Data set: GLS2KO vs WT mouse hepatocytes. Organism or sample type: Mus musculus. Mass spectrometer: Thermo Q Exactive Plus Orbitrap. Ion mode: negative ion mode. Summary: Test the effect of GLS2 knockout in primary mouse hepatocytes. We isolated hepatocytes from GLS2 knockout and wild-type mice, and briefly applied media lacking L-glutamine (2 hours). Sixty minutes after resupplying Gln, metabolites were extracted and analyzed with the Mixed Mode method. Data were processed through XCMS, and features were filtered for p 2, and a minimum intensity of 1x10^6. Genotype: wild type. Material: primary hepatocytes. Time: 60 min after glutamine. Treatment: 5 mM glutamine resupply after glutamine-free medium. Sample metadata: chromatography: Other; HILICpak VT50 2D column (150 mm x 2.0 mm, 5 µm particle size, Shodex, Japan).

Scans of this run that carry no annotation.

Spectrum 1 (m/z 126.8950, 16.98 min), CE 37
[127.0494 (1) 126.9051 (100)]

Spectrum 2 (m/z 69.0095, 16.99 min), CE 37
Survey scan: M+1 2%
[69.0095 (100) 55.1675 (14)]

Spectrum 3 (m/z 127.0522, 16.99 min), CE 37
[126.9052 (100)]

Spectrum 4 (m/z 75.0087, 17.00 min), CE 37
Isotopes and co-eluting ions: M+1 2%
[75.0088 (100) 72.9932 (6)]

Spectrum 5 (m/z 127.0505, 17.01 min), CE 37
[127.0515 (1) 126.9052 (100)]

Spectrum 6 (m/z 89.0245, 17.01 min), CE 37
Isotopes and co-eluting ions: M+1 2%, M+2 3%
[89.0246 (100) 66.6507 (22) 59.2296 (26)]

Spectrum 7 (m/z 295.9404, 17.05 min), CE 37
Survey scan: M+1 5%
[295.9409 (6) 146.0463 (5) 126.9052 (100)]

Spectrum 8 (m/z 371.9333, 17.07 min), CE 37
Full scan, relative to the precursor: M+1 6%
[236.0159 (1) 168.0282 (1) 126.9052 (100) 71.2711 (1)]

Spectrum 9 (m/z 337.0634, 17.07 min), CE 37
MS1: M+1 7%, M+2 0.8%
[337.0642 (8) 168.0284 (2) 146.0461 (100) 128.0355 (19) 102.0560 (19)]

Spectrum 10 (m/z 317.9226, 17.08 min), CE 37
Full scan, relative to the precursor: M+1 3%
[170.3606 (1) 155.8410 (1) 126.9051 (100) 118.8300 (1)]

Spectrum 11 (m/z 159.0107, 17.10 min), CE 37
[159.0108 (100) 134.8842 (1) 115.0213 (2) 101.0052 (76) 88.9260 (1) 50.9261 (1)]

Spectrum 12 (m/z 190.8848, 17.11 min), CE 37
[190.8849 (100) 174.8900 (32) 170.4487 (1) 143.9410 (1) 124.7980 (1) 59.7140 (1)]
